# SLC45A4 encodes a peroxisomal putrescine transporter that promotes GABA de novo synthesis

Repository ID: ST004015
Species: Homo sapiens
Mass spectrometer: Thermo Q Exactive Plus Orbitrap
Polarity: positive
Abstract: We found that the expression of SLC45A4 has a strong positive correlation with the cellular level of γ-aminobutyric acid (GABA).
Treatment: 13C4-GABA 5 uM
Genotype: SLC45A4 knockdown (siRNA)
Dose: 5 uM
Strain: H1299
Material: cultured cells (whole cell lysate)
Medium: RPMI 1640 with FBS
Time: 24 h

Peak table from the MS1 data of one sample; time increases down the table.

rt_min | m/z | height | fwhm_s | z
6.49 | 266.922 | 2.0e5 | 3 | -
6.49 | 239.977 | 1.7e5 | 5 | -
6.49 | 226.930 | 1.5e5 | 3 | -
6.49 | 146.925 | 1.2e5 | 3 | -
6.49 | 286.941 | 1.1e5 | 2 | -
6.49 | 241.973 | 6.3e4 | 3 | -
6.49 | 334.873 | 5.9e4 | 1 | -
6.49 | 240.975 | 5.8e4 | 3 | -
6.49 | 184.971 | 4.0e4 | 2 | -
6.50 | 380.899 | 2.3e5 | 3 | -
6.50 | 208.025 | 1.1e5 | 4 | -
6.50 | 358.918 | 1.1e5 | 2 | -
6.50 | 402.881 | 1.1e5 | 2 | -
6.50 | 313.234 | 1.1e5 | 4 | -
6.50 | 288.289 | 1.0e5 | 17 | -
6.50 | 331.208 | 9.4e4 | 4 | -
6.50 | 340.881 | 9.3e4 | 2 | -
6.50 | 434.970 | 9.3e4 | 1 | -
6.50 | 300.945 | 8.9e4 | 3 | -
6.50 | 408.938 | 8.9e4 | 2 | -
6.50 | 225.997 | 6.2e4 | 3 | -
6.50 | 486.863 | 5.8e4 | 1 | -
6.50 | 310.912 | 4.6e4 | 2 | -
6.50 | 168.154 | 2.3e5 | 1 | -
6.50 | 450.948 | 1.7e5 | 3 | -
6.50 | 400.902 | 1.5e5 | 3 | -
6.50 | 239.088 | 1.2e5 | 4 | -
6.50 | 266.974 | 1.1e5 | 2 | -
6.50 | 129.052 | 1.1e5 | 2 | -
6.50 | 524.903 | 1.0e5 | 2 | -
6.50 | 490.940 | 9.3e4 | 3 | -
6.50 | 252.928 | 8.3e4 | 2 | -
6.50 | 364.952 | 7.7e4 | 3 | -
6.50 | 348.977 | 7.3e4 | 2 | -
6.50 | 348.925 | 5.7e4 | 2 | -
6.51 | 157.083 | 2.0e5 | 4 | -
6.51 | 466.979 | 1.5e5 | 5 | -
6.51 | 282.949 | 1.5e5 | 3 | -
6.51 | 544.905 | 1.5e5 | 2 | -
6.51 | 323.002 | 1.3e5 | 5 | -
6.51 | 122.964 | 1.3e5 | 4 | -
6.51 | 546.884 | 1.2e5 | 1 | -
6.51 | 422.884 | 1.1e5 | 2 | -
6.51 | 356.913 | 9.8e4 | 2 | -
6.51 | 274.936 | 9.3e4 | 2 | -
6.51 | 484.885 | 7.8e4 | 2 | -
6.51 | 315.177 | 6.0e4 | 2 | -
6.51 | 572.942 | 5.6e4 | 2 | -
6.51 | 246.036 | 2.6e5 | 3 | -
6.51 | 167.168 | 2.6e5 | 3 | -
6.51 | 378.920 | 2.5e5 | 3 | -
6.51 | 270.956 | 2.2e5 | 4 | -
6.51 | 462.902 | 1.8e5 | 2 | -
6.51 | 107.967 | 1.6e5 | 6 | -
6.51 | 328.039 | 1.6e5 | 3 | -
6.51 | 304.007 | 1.5e5 | 8 | -
6.51 | 522.923 | 1.5e5 | 2 | -
6.51 | 187.119 | 1.4e5 | 3 | -
6.51 | 413.007 | 1.4e5 | 4 | -
6.51 | 438.942 | 1.4e5 | 2 | -
6.51 | 438.916 | 1.3e5 | 2 | -
6.51 | 393.297 | 1.3e5 | 5 | -
6.51 | 482.905 | 1.2e5 | 2 | -
6.51 | 626.908 | 1.2e5 | 3 | -
6.51 | 708.910 | 1.2e5 | 2 | -
6.51 | 250.177 | 1.1e5 | 2 | -
6.51 | 638.916 | 9.8e4 | 2 | -
6.51 | 424.282 | 7.9e4 | 2 | -
6.51 | 412.971 | 7.6e4 | 2 | -
6.51 | 175.180 | 6.9e4 | 1 | -
6.51 | 680.979 | 6.8e4 | 1 | -
6.51 | 302.144 | 6.3e4 | 2 | -
6.52 | 272.956 | 2.7e5 | 5 | -
6.52 | 460.923 | 2.7e5 | 2 | -
6.52 | 533.908 | 2.6e5 | 3 | -
6.52 | 390.936 | 2.5e5 | 3 | -
6.52 | 408.308 | 2.3e5 | 6 | -
6.52 | 492.907 | 2.0e5 | 2 | -
6.52 | 646.910 | 1.8e5 | 3 | -
6.52 | 251.951 | 1.7e5 | 5 | -
6.52 | 554.942 | 1.7e5 | 3 | -
6.52 | 586.889 | 1.6e5 | 2 | -
6.52 | 105.024 | 1.5e5 | 10 | -
6.52 | 444.960 | 1.5e5 | 5 | -
6.52 | 472.939 | 1.4e5 | 3 | -
6.52 | 366.138 | 1.1e5 | 2 | -
6.52 | 648.890 | 9.4e4 | 2 | -
6.52 | 564.908 | 9.3e4 | 2 | -
6.52 | 333.955 | 8.9e4 | 2 | -
6.52 | 216.116 | 8.5e4 | 3 | -
6.52 | 602.920 | 7.7e4 | 2 | -
6.52 | 790.912 | 5.7e4 | 1 | -
6.52 | 551.936 | 2.3e5 | 3 | -
6.52 | 615.910 | 2.1e5 | 2 | -
6.52 | 500.305 | 1.5e5 | 2 | -
6.52 | 686.923 | 1.5e5 | 4 | -
6.52 | 762.981 | 1.2e5 | 2 | -
6.52 | 494.958 | 9.7e4 | 2 | -
6.52 | 159.659 | 8.5e4 | 2 | -
6.53 | 604.920 | 2.4e5 | 1 | -
6.53 | 750.894 | 2.1e5 | 2 | -
6.53 | 810.916 | 1.9e5 | 2 | -
6.53 | 728.914 | 1.8e5 | 4 | -
6.53 | 277.089 | 1.4e5 | 4 | -
6.53 | 238.098 | 1.2e5 | 2 | -
6.53 | 261.131 | 1.1e5 | 4 | -
6.53 | 266.892 | 1.1e5 | 3 | -
6.53 | 696.956 | 2.4e5 | 3 | -
6.53 | 779.916 | 2.1e5 | 2 | -
6.53 | 861.917 | 1.9e5 | 2 | -
6.53 | 535.959 | 1.7e5 | 2 | -
6.53 | 645.433 | 1.6e5 | 2 | -
6.53 | 510.936 | 1.6e5 | 2 | -
6.53 | 602.947 | 1.6e5 | 2 | -
6.53 | 788.933 | 1.6e5 | 5 | -
6.53 | 604.431 | 1.4e5 | 4 | -
6.53 | 727.932 | 1.3e5 | 3 | -
6.53 | 184.889 | 1.1e5 | 4 | -
6.53 | 269.208 | 1.1e5 | 4 | -
6.53 | 952.937 | 1.1e5 | 3 | -
6.53 | 636.944 | 1.0e5 | 2 | -
6.53 | 658.963 | 1.0e5 | 2 | -
6.54 | 697.913 | 2.8e5 | 2 | -
6.54 | 902.920 | 2.4e5 | 2 | -
6.54 | 656.912 | 2.1e5 | 2 | -
6.54 | 832.897 | 1.7e5 | 4 | -
6.54 | 584.941 | 1.7e5 | 6 | -
6.54 | 668.892 | 1.3e5 | 2 | -
6.54 | 809.438 | 2.0e5 | 5 | -
6.54 | 547.940 | 1.3e5 | 3 | -
6.54 | 891.936 | 1.2e5 | 2 | -
6.54 | 308.990 | 8.3e4 | 1 | -
6.55 | 694.986 | 1.5e5 | 7 | -
6.55 | 556.992 | 1.4e5 | 4 | -
6.55 | 698.980 | 1.1e5 | 4 | -
6.55 | 645.935 | 1.1e5 | 2 | -
6.55 | 736.967 | 2.5e5 | 4 | -
6.55 | 778.470 | 1.5e5 | 3 | -
6.55 | 576.959 | 1.4e5 | 5 | -
6.55 | 189.969 | 1.2e5 | 5 | -
6.55 | 240.999 | 1.1e5 | 6 | -
6.55 | 383.143 | 9.5e4 | 5 | -
6.55 | 187.158 | 9.1e4 | 2 | -
6.56 | 617.962 | 1.4e5 | 6 | -
6.56 | 148.023 | 6.5e4 | 2 | -
6.57 | 354.008 | 2.3e5 | 10 | -
6.57 | 186.914 | 2.3e5 | 4 | -
6.57 | 748.946 | 2.2e5 | 6 | -
6.57 | 268.858 | 2.2e5 | 4 | -
6.57 | 502.939 | 2.1e5 | 10 | -
6.57 | 768.437 | 1.9e5 | 1 | -
6.57 | 797.958 | 1.7e5 | 3 | -
6.57 | 132.003 | 1.6e5 | 12 | -
6.57 | 135.003 | 1.5e5 | 10 | -
6.57 | 610.494 | 1.4e5 | 4 | -
6.57 | 838.960 | 1.4e5 | 2 | -
6.57 | 193.130 | 1.2e5 | 7 | -
6.57 | 818.969 | 2.5e5 | 9 | -
6.57 | 978.502 | 2.2e5 | 5 | -
6.57 | 612.983 | 2.2e5 | 8 | -
6.57 | 836.009 | 2.1e5 | 5 | -
6.57 | 934.965 | 1.6e5 | 9 | -
6.57 | 633.953 | 1.5e5 | 2 | -
6.57 | 573.463 | 1.3e5 | 5 | -
6.57 | 584.979 | 1.3e5 | 5 | -
6.57 | 912.007 | 1.3e5 | 2 | -
6.57 | 449.981 | 1.1e5 | 5 | -
6.57 | 92.037 | 9.4e4 | 2 | -
6.58 | 643.485 | 2.7e5 | 8 | -
6.58 | 666.945 | 2.6e5 | 9 | -
6.58 | 490.959 | 2.4e5 | 11 | -
6.58 | 646.983 | 2.0e5 | 9 | -
6.58 | 925.520 | 2.0e5 | 7 | -
6.58 | 929.992 | 1.9e5 | 6 | -
6.58 | 707.945 | 1.6e5 | 11 | -
6.58 | 938.002 | 1.3e5 | 3 | -
6.58 | 568.974 | 2.1e5 | 2 | -
6.58 | 635.002 | 1.7e5 | 5 | -
6.58 | 676.004 | 1.4e5 | 9 | -
6.58 | 932.443 | 1.1e5 | 4 | -
6.58 | 76.480 | 8.2e4 | 5 | -
6.59 | 561.482 | 2.5e5 | 9 | -
6.59 | 941.973 | 2.1e5 | 4 | -
6.59 | 908.980 | 1.8e5 | 4 | -
6.59 | 599.993 | 1.7e5 | 11 | -
6.59 | 569.494 | 1.6e5 | 5 | -
6.59 | 486.974 | 1.6e5 | 6 | -
6.59 | 739.021 | 1.2e5 | 7 | -
6.59 | 351.209 | 7.8e4 | 2 | -
6.59 | 847.990 | 2.7e5 | 4 | -
6.59 | 852.962 | 2.6e5 | 9 | -
6.59 | 458.969 | 2.3e5 | 11 | -
6.59 | 769.986 | 1.6e5 | 4 | -
6.59 | 338.989 | 1.2e5 | 6 | -
6.59 | 912.951 | 1.1e5 | 6 | -
6.60 | 754.006 | 2.4e5 | 8 | 2
6.60 | 520.481 | 2.3e5 | 4 | -
6.60 | 937.501 | 2.2e5 | 4 | -
6.60 | 990.482 | 2.1e5 | 6 | -
6.60 | 271.972 | 1.8e5 | 13 | -
6.60 | 966.522 | 1.7e5 | 2 | -
6.60 | 993.007 | 1.7e5 | 7 | -
6.60 | 745.611 | 1.4e5 | 12 | -
6.60 | 554.998 | 1.3e5 | 9 | -
6.60 | 84.124 | 7.2e4 | 3 | -
6.60 | 602.484 | 2.4e5 | 3 | -
6.60 | 590.001 | 2.2e5 | 7 | -
6.60 | 123.003 | 2.1e5 | 9 | -
6.60 | 830.949 | 1.9e5 | 8 | -
6.60 | 814.999 | 1.8e5 | 7 | -
6.60 | 871.950 | 1.6e5 | 5 | -
6.60 | 600.017 | 1.6e5 | 9 | -
6.60 | 575.975 | 1.4e5 | 6 | -
6.60 | 973.444 | 1.4e5 | 6 | -
6.61 | 665.999 | 2.7e5 | 8 | -
6.61 | 754.998 | 2.7e5 | 10 | -
6.61 | 271.980 | 1.6e5 | 16 | -
6.61 | 244.954 | 1.5e5 | 12 | -
6.61 | 966.020 | 2.7e5 | 6 | -
6.61 | 227.125 | 2.5e5 | 9 | -
6.61 | 427.990 | 2.4e5 | 8 | -
6.61 | 684.486 | 2.2e5 | 5 | -
6.61 | 518.013 | 2.1e5 | 8 | -
6.61 | 837.001 | 1.9e5 | 6 | -
6.61 | 877.010 | 1.9e5 | 5 | -
6.61 | 859.970 | 1.8e5 | 9 | -
6.61 | 674.955 | 1.5e5 | 4 | -
6.61 | 951.962 | 1.2e5 | 2 | -
6.61 | 803.019 | 1.1e5 | 4 | -
6.62 | 920.462 | 2.7e5 | 5 | -
6.62 | 173.983 | 2.5e5 | 8 | -
6.62 | 518.989 | 2.0e5 | 8 | -
6.62 | 900.971 | 1.7e5 | 7 | -
6.62 | 762.982 | 1.6e5 | 13 | -
6.62 | 576.017 | 1.3e5 | 11 | -
6.62 | 682.019 | 1.3e5 | 9 | -
6.62 | 920.962 | 1.3e5 | 3 | -
6.62 | 797.958 | 1.2e5 | 6 | -
6.62 | 75.074 | 1.2e5 | 8 | -
6.62 | 302.144 | 1.2e5 | 3 | -
6.62 | 713.506 | 1.1e5 | 3 | -
6.62 | 256.987 | 2.5e5 | 8 | -
6.62 | 657.017 | 2.4e5 | 11 | -
6.62 | 687.984 | 2.1e5 | 11 | -
6.62 | 889.491 | 1.6e5 | 2 | -
6.62 | 614.464 | 1.3e5 | 2 | -
6.63 | 932.442 | 1.8e5 | 4 | -
6.63 | 705.955 | 1.8e5 | 13 | -
6.63 | 658.963 | 1.8e5 | 8 | -
6.63 | 228.232 | 9.0e4 | 3 | -
6.63 | 850.439 | 2.2e5 | 10 | -
6.63 | 580.955 | 1.7e5 | 5 | -
6.63 | 541.950 | 1.5e5 | 16 | -
6.63 | 617.962 | 1.4e5 | 6 | -
6.63 | 740.965 | 1.2e5 | 2 | -
6.63 | 495.010 | 1.2e5 | 8 | -
6.63 | 607.958 | 1.1e5 | 3 | -
6.64 | 540.972 | 2.8e5 | 11 | -
6.64 | 187.078 | 1.9e5 | 8 | -
6.64 | 269.141 | 1.7e5 | 7 | -
6.64 | 672.505 | 1.5e5 | 3 | -
6.64 | 102.092 | 1.3e5 | 2 | -
6.64 | 745.646 | 1.2e5 | 4 | -
6.64 | 789.948 | 2.0e5 | 9 | -
6.64 | 768.437 | 1.9e5 | 7 | -
6.64 | 536.461 | 1.1e5 | 5 | -
6.65 | 523.979 | 2.6e5 | 9 | -
6.65 | 919.004 | 1.3e5 | 6 | -
6.65 | 781.968 | 1.3e5 | 1 | -
6.65 | 123.055 | 1.2e5 | 4 | -
6.66 | 787.957 | 1.6e5 | 10 | -
6.66 | 569.968 | 1.5e5 | 5 | -
6.66 | 655.465 | 1.2e5 | 3 | -
6.67 | 551.937 | 2.3e5 | 6 | -
6.67 | 535.959 | 2.1e5 | 6 | -
6.67 | 568.975 | 1.9e5 | 4 | -
6.67 | 308.990 | 1.2e5 | 5 | -
6.67 | 838.960 | 1.2e5 | 2 | -
6.67 | 752.945 | 9.8e4 | 2 | -
6.67 | 673.996 | 8.7e4 | 5 | -
6.67 | 656.912 | 2.3e5 | 6 | -
6.67 | 392.347 | 2.1e5 | 7 | -
6.67 | 686.434 | 1.9e5 | 13 | -
6.67 | 984.922 | 1.9e5 | 8 | -
6.67 | 625.942 | 1.8e5 | 4 | -
6.67 | 604.431 | 1.7e5 | 5 | -
6.67 | 715.955 | 1.5e5 | 4 | -
6.67 | 740.966 | 1.5e5 | 2 | -
6.67 | 107.967 | 1.3e5 | 13 | -
6.67 | 511.926 | 8.6e4 | 2 | -
6.67 | 552.439 | 7.2e4 | 2 | -
6.68 | 486.289 | 2.0e5 | 8 | -
6.68 | 809.437 | 2.0e5 | 7 | -
6.68 | 645.432 | 1.9e5 | 7 | 2
6.68 | 943.921 | 1.7e5 | 9 | -
6.68 | 543.940 | 1.6e5 | 3 | -
6.68 | 494.014 | 1.5e5 | 9 | -
6.68 | 674.941 | 1.4e5 | 5 | -
6.68 | 914.899 | 1.1e5 | 5 | -
6.68 | 193.131 | 1.1e5 | 7 | -
6.68 | 861.918 | 2.5e5 | 4 | -
6.68 | 576.960 | 2.1e5 | 7 | -
6.68 | 574.910 | 1.9e5 | 7 | -
6.68 | 251.952 | 1.7e5 | 9 | -
6.68 | 413.007 | 1.6e5 | 11 | -
6.68 | 955.901 | 1.3e5 | 2 | -
6.68 | 584.941 | 1.3e5 | 6 | -
6.69 | 510.936 | 2.6e5 | 4 | -
6.69 | 228.991 | 2.5e5 | 11 | -
6.69 | 727.435 | 2.3e5 | 7 | 2
6.69 | 592.937 | 2.1e5 | 6 | -
6.69 | 646.911 | 2.1e5 | 6 | -
6.69 | 788.933 | 2.1e5 | 8 | -
6.69 | 498.955 | 2.1e5 | 8 | -
6.69 | 586.890 | 1.9e5 | 6 | -
6.69 | 711.945 | 1.4e5 | 4 | -
6.69 | 481.916 | 1.3e5 | 6 | -
6.69 | 641.924 | 1.1e5 | 6 | -
6.69 | 277.089 | 9.0e4 | 2 | -
6.69 | 408.342 | 8.6e4 | 2 | -
6.69 | 750.894 | 1.8e5 | 7 | -
6.69 | 186.915 | 1.5e5 | 3 | -
6.69 | 810.915 | 1.5e5 | 7 | -
6.69 | 268.860 | 1.1e5 | 4 | -
6.69 | 494.958 | 1.1e5 | 3 | -
6.69 | 333.955 | 1.1e5 | 8 | -
6.70 | 130.958 | 2.4e5 | 18 | -
6.70 | 660.962 | 2.1e5 | 13 | -
6.70 | 832.897 | 1.8e5 | 7 | -
6.70 | 588.942 | 1.8e5 | 6 | -
6.70 | 686.923 | 1.6e5 | 4 | -
6.70 | 952.939 | 1.5e5 | 8 | -
6.70 | 793.948 | 1.5e5 | 2 | -
6.70 | 860.961 | 1.4e5 | 4 | -
6.70 | 534.898 | 1.3e5 | 5 | -
6.70 | 629.942 | 1.3e5 | 6 | -
6.70 | 709.893 | 1.3e5 | 2 | -
6.70 | 469.448 | 1.3e5 | 3 | -
6.70 | 135.003 | 1.1e5 | 8 | -
6.70 | 533.908 | 2.5e5 | 4 | -
6.70 | 668.892 | 1.9e5 | 7 | -
6.70 | 604.920 | 1.6e5 | 6 | -
6.70 | 472.273 | 1.2e5 | 4 | -
6.70 | 627.890 | 1.2e5 | 4 | -
6.70 | 791.895 | 1.1e5 | 6 | -
6.70 | 92.037 | 1.0e5 | 112 | -
6.70 | 302.144 | 9.4e4 | 4 | -
6.71 | 615.910 | 2.4e5 | 7 | -
6.71 | 466.980 | 2.2e5 | 7 | -
6.71 | 778.958 | 1.9e5 | 5 | -
6.71 | 870.935 | 1.8e5 | 7 | -
6.71 | 739.416 | 1.5e5 | 2 | -
6.71 | 469.934 | 1.2e5 | 3 | -
6.71 | 393.297 | 1.0e5 | 11 | -
6.71 | 682.925 | 9.9e4 | 3 | -
6.71 | 723.926 | 8.0e4 | 2 | -
6.71 | 720.918 | 7.5e4 | 6 | -
6.71 | 728.914 | 2.6e5 | 4 | -
6.71 | 500.305 | 1.4e5 | 8 | -
6.71 | 563.917 | 1.4e5 | 3 | -
6.71 | 493.896 | 9.0e4 | 6 | -
6.71 | 159.659 | 7.1e4 | 9 | -
6.71 | 570.957 | 6.6e4 | 3 | -
6.72 | 739.904 | 1.6e5 | 6 | -
6.72 | 602.947 | 1.3e5 | 6 | -
6.72 | 105.027 | 1.5e5 | 3 | -
6.72 | 262.112 | 1.2e5 | 10 | -
6.72 | 792.890 | 1.1e5 | 6 | -
6.72 | 730.892 | 1.0e5 | 4 | -
6.73 | 492.907 | 2.3e5 | 7 | -
6.73 | 626.908 | 1.6e5 | 6 | -
6.73 | 698.903 | 1.5e5 | 5 | -
6.73 | 438.942 | 1.5e5 | 7 | -
6.73 | 628.884 | 1.3e5 | 6 | -
6.73 | 313.234 | 1.2e5 | 11 | -
6.73 | 740.894 | 1.1e5 | 3 | -
6.73 | 465.206 | 8.7e4 | 9 | -
6.73 | 616.900 | 8.4e4 | 3 | -
6.73 | 652.844 | 7.9e4 | 3 | -
6.73 | 535.887 | 7.5e4 | 1 | -
6.73 | 526.964 | 7.3e4 | 4 | -
6.73 | 790.912 | 6.9e4 | 2 | -
6.73 | 532.951 | 2.7e5 | 7 | -
6.73 | 412.011 | 2.6e5 | 8 | -
6.73 | 263.984 | 2.6e5 | 15 | -
6.73 | 413.265 | 1.9e5 | 9 | 1
6.73 | 522.923 | 1.8e5 | 8 | -
6.73 | 482.905 | 1.7e5 | 5 | -
6.73 | 546.882 | 1.6e5 | 5 | -
6.73 | 438.916 | 1.3e5 | 7 | -
6.73 | 504.887 | 1.3e5 | 6 | -
6.73 | 708.910 | 1.2e5 | 6 | -
6.73 | 484.884 | 1.2e5 | 4 | -
6.73 | 506.938 | 1.1e5 | 4 | -
6.73 | 520.919 | 1.0e5 | 5 | -
6.73 | 751.884 | 9.1e4 | 2 | -
6.73 | 872.915 | 9.0e4 | 6 | -
6.73 | 526.932 | 8.8e4 | 4 | -
6.73 | 490.940 | 8.1e4 | 4 | -
6.73 | 510.969 | 7.7e4 | 4 | -
